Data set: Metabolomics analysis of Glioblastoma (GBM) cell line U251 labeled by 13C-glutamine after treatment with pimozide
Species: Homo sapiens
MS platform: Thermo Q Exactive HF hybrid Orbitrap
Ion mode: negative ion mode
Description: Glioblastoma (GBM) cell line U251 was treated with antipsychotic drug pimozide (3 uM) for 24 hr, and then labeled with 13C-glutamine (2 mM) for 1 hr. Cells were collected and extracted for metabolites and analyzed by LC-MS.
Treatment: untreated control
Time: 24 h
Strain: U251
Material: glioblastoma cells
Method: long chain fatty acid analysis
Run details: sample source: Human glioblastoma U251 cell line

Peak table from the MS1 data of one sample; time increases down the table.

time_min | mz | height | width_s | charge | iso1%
7.14 | 237.150 | 9.9e4 | 9 | - | -
7.14 | 401.005 | 8.2e4 | 99 | - | -
7.14 | 329.005 | 7.8e4 | 203 | - | -
7.15 | 433.013 | 7.6e4 | 99 | - | -
7.15 | 457.245 | 7.6e4 | 6 | - | -
7.15 | 224.998 | 6.7e4 | 147 | - | -
7.15 | 279.007 | 8.6e4 | 252 | - | -
7.15 | 405.018 | 1.4e5 | 102 | - | -
7.15 | 355.021 | 1.4e5 | 198 | - | -
7.15 | 274.096 | 6.8e4 | 8 | - | -
7.15 | 324.992 | 6.7e4 | 199 | - | -
7.15 | 411.239 | 4.3e5 | 6 | 1 | 24
7.15 | 341.005 | 1.5e5 | 311 | - | -
7.15 | 287.013 | 1.0e5 | 141 | - | -
7.15 | 419.035 | 8.9e4 | 92 | - | -
7.15 | 321.017 | 8.0e4 | 248 | - | -
7.15 | 343.212 | 7.5e4 | 9 | - | -
7.16 | 544.104 | 1.4e5 | 9 | - | -
7.16 | 337.030 | 1.0e5 | 170 | - | -
7.16 | 242.213 | 2.8e5 | 3 | - | -
7.16 | 188.972 | 9.3e4 | 248 | - | -
7.16 | 415.024 | 8.0e4 | 17 | - | -
7.16 | 474.237 | 1.4e5 | 5 | - | -
7.16 | 351.145 | 7.0e4 | 15 | - | -
7.16 | 483.143 | 6.5e4 | 8 | - | -
7.16 | 273.092 | 3.1e5 | 8 | - | -
7.16 | 558.121 | 1.6e5 | 8 | - | -
7.16 | 247.001 | 1.2e5 | 260 | - | -
7.16 | 437.025 | 1.2e5 | 160 | - | -
7.17 | 549.794 | 3.6e5 | 3 | 1 | 20
7.17 | 223.134 | 2.7e5 | 11 | - | -
7.17 | 475.197 | 2.0e5 | 8 | - | -
7.17 | 373.012 | 1.5e5 | 226 | - | -
7.17 | 423.007 | 1.3e5 | 101 | - | -
7.17 | 485.091 | 1.2e5 | 5 | 1 | 37
7.17 | 387.029 | 1.1e5 | 70 | - | -
7.17 | 283.001 | 1.0e5 | 138 | - | -
7.17 | 300.992 | 1.0e5 | 175 | - | -
7.17 | 267.008 | 9.9e4 | 135 | - | -
7.17 | 325.202 | 9.4e4 | 5 | - | -
